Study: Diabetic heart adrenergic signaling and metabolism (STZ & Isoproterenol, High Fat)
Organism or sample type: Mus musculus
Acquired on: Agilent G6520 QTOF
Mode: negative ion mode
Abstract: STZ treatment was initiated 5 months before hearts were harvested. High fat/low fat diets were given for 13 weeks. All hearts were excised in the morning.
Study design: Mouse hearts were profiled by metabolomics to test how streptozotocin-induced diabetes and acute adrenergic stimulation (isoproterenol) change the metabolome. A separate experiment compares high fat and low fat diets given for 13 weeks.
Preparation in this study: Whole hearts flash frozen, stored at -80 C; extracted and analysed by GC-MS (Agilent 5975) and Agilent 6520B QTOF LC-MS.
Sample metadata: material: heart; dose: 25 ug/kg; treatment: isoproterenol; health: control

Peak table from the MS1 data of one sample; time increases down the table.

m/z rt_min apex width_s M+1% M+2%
78.954 23.14 1.6e3 10 - -
580.025 23.14 8.6e2 64 - -
168.973 23.16 3.0e3 9 - -
150.961 23.16 1.3e3 7 - -
440.855 23.16 1.1e3 32 - -
480.872 23.16 8.0e2 10 - -
402.896 23.18 1.5e3 9 - -
156.935 23.18 1.4e3 9 - -
228.935 23.18 1.1e3 8 - -
330.902 23.18 9.9e2 8 - -
246.946 23.18 8.5e2 8 - -
330.894 23.19 8.3e2 13 - -
156.937 23.21 1.5e3 244 - -
398.847 23.21 8.5e2 29 - -
337.886 23.22 1.2e3 10 - -
364.874 23.24 1.8e3 122 - -
350.846 23.24 8.5e2 24 - -
357.072 23.26 1.0e3 6 - -
356.066 23.26 1.0e3 10 - -
713.142 23.29 1.4e3 10 33 -
474.824 23.29 9.0e2 36 - -
260.908 23.34 1.3e3 5 - -
330.904 23.34 9.1e2 13 - -
440.855 23.39 1.1e3 71 - -
397.845 23.39 7.9e2 10 - -
318.869 23.42 8.2e2 29 - -
418.093 23.49 2.3e3 10 18 -
194.896 23.51 2.7e3 22 21 65
116.950 23.54 1.4e3 60 - -
138.932 23.54 1.1e3 131 - -
380.888 23.54 8.1e2 68 - -
247.035 23.56 8.2e2 28 - -
535.065 23.59 2.0e3 38 51 -
828.961 23.61 1.3e3 109 - -
214.903 23.62 2.0e3 69 - -
370.853 23.62 8.8e2 32 - -
196.897 23.64 1.3e3 14 - -
332.843 23.64 8.7e2 13 - -
330.903 23.67 9.8e2 19 - -
350.845 23.69 8.2e2 27 - -
196.894 23.71 1.7e3 64 - -
287.899 23.72 1.5e3 90 - -
559.052 23.74 9.3e2 13 - -
138.934 23.76 1.1e3 23 - -
380.889 23.76 8.0e2 70 - -
366.875 23.79 1.2e3 20 - -
338.881 23.81 1.2e3 107 - -
116.950 23.82 1.6e3 12 - -
311.894 23.82 9.7e2 68 - -
260.907 23.84 1.2e3 42 - -
371.962 23.90 8.7e2 16 - -
116.951 23.92 1.4e3 17 - -
396.848 23.94 3.4e3 227 32 28
272.871 23.94 2.8e3 245 23 -
314.890 23.95 1.1e3 20 - -
397.849 23.97 1.1e3 189 - -
407.994 23.97 1.1e3 11 - -
357.073 23.97 9.9e2 29 - -
534.791 23.97 8.6e2 13 - -
194.901 23.99 2.6e3 14 - -
474.824 23.99 1.5e3 34 45 34
346.042 23.99 1.4e3 14 - -
347.028 23.99 1.1e3 82 - -
485.957 23.99 1.1e3 11 - -
483.966 23.99 8.5e2 9 - -
357.078 23.99 8.0e2 9 - -
503.980 24.00 2.2e3 11 21 -
463.958 24.00 2.1e3 12 15 -
469.965 24.00 1.1e3 11 - -
352.843 24.00 1.1e3 92 - -
456.814 24.00 9.3e2 19 - -
959.943 24.00 8.0e2 81 - -
306.063 24.02 2.9e3 83 16 -
294.876 24.02 1.1e3 74 - -
450.931 24.02 1.1e3 10 - -
294.979 24.04 1.1e3 13 - -
230.905 24.04 9.7e2 32 - -
1040.001 24.04 8.2e2 308 - -
395.851 24.07 9.5e2 67 - -
344.996 24.17 2.4e3 10 - -
338.975 24.19 2.5e3 11 - -
366.870 24.19 9.2e2 11 - -
335.888 24.22 1.4e3 86 - -
194.896 24.29 1.9e3 13 - -
287.899 24.30 1.2e3 33 - -
260.907 24.30 1.0e3 49 - -
332.845 24.30 8.2e2 30 - -
138.931 24.32 1.2e3 84 - -
330.899 24.35 9.6e2 23 - -
214.904 24.42 2.1e3 79 - -
314.892 24.44 1.0e3 29 - -
280.224 24.50 7.9e2 30 - -
352.843 24.58 1.3e3 17 - -
370.853 24.62 1.1e3 52 - -
162.069 24.62 8.8e2 12 - -
286.498 24.63 8.0e2 7 - -
206.058 24.65 2.6e3 15 - -
312.488 24.65 1.8e3 13 - -
251.497 24.65 1.8e3 13 - -
293.878 24.65 1.6e3 42 - -
231.521 24.65 1.6e3 17 - -
329.471 24.65 1.0e3 16 - -
370.856 24.65 9.2e2 17 - -
299.488 24.67 3.0e3 14 - -
266.077 24.67 2.1e3 13 - -
506.010 24.67 1.6e3 14 20 -
78.954 24.67 1.1e3 14 - -
347.034 24.67 1.0e3 17 - -
412.809 24.67 7.9e2 121 - -
500.003 24.68 4.1e3 13 19 14
346.041 24.68 3.5e3 15 - -
290.484 24.68 3.4e3 17 36 -
599.988 24.68 2.0e3 13 36 22
114.996 24.68 1.2e3 5 - -
677.963 24.68 1.0e3 13 58 -
250.046 24.68 1.0e3 13 - -
566.014 24.68 9.1e2 10 - -
925.109 24.68 8.2e2 9 - -
504.002 24.68 7.9e2 15 - -
338.477 24.70 3.1e3 16 41 -
172.515 24.70 3.0e3 15 - -
269.506 24.70 2.5e3 15 - -
625.982 24.70 8.2e2 11 42 -
581.976 24.72 2.1e3 11 - -
274.868 24.72 1.6e3 202 21 -
294.874 24.72 1.2e3 32 - -
562.003 24.72 1.2e3 13 - -
377.468 24.72 9.3e2 7 - -
418.059 24.72 8.9e2 12 - -
299.992 24.72 8.3e2 12 - -
382.083 24.73 2.6e3 16 - -
342.468 24.73 1.2e3 14 - -
294.878 24.75 1.4e3 29 - -
330.904 24.78 9.6e2 15 - -
290.988 24.78 9.1e2 4 - -
230.905 24.82 1.0e3 61 - -
338.881 24.83 1.5e3 46 - -
318.871 24.83 9.4e2 29 - -
1121.984 24.85 9.5e2 70 - -
228.999 24.90 8.3e2 32 - -
259.909 24.92 1.6e3 209 - -
287.900 24.93 1.4e3 30 - -
398.846 24.97 9.3e2 17 - -
174.946 25.00 1.8e3 165 - -
260.910 25.02 8.8e2 23 - -
155.938 25.03 1.4e3 209 - -
287.897 25.05 1.3e3 17 - -
138.934 25.07 9.6e2 8 - -
311.894 25.10 1.2e3 116 - -
395.851 25.16 8.8e2 87 - -
938.967 25.20 8.5e2 213 - -
347.025 25.23 8.2e2 41 - -
310.888 25.31 2.4e3 258 - -
191.008 25.31 1.6e3 6 - -
332.844 25.36 8.5e2 45 - -
136.929 25.38 3.9e3 289 - -
808.083 25.40 9.3e2 17 - -
338.883 25.41 1.2e3 9 - -
229.000 25.51 8.8e2 34 - -
1112.951 25.56 1.1e3 283 32 -
176.036 25.63 1.0e3 110 - -
314.891 25.65 1.2e3 70 - -
294.878 25.65 8.8e2 21 - -
372.953 25.66 8.4e2 15 - -
138.933 25.68 9.5e2 32 - -
287.898 25.70 1.4e3 14 - -
372.957 25.70 8.7e2 14 - -
233.033 25.71 8.1e2 15 - -
260.907 25.76 1.2e3 96 - -
257.913 25.78 2.0e3 251 - -
505.969 25.83 2.5e3 27 17 -
260.904 25.84 1.0e3 10 - -
173.948 25.86 2.2e3 260 - -
398.845 25.86 8.2e2 19 - -
116.953 25.93 1.6e3 45 - -
194.913 25.94 1.7e3 10 - -
350.845 25.99 9.6e2 38 - -
230.906 25.99 7.9e2 24 - -
380.888 26.03 1.0e3 65 - -
330.901 26.04 1.2e3 101 - -
766.075 26.04 1.2e3 49 - -
276.919 26.04 8.6e2 62 - -
312.893 26.09 2.4e3 254 - -
337.884 26.09 1.6e3 108 - -
314.890 26.09 1.1e3 51 - -
744.056 26.13 1.9e3 12 29 -
338.880 26.14 1.3e3 62 - -
198.944 26.18 2.2e3 254 - -
262.993 26.19 3.3e3 59 16 -
313.895 26.19 9.3e2 68 - -
372.956 26.21 1.4e3 39 - -
318.871 26.21 9.5e2 32 - -
534.787 26.23 9.3e2 34 54 -
447.985 26.24 3.2e3 12 18 -
485.967 26.24 8.3e2 12 - -
440.855 26.28 1.4e3 115 - -
294.875 26.28 1.0e3 37 - -
191.010 26.29 2.1e3 88 - -
398.847 26.29 8.8e2 29 - -
456.813 26.29 8.2e2 64 - -
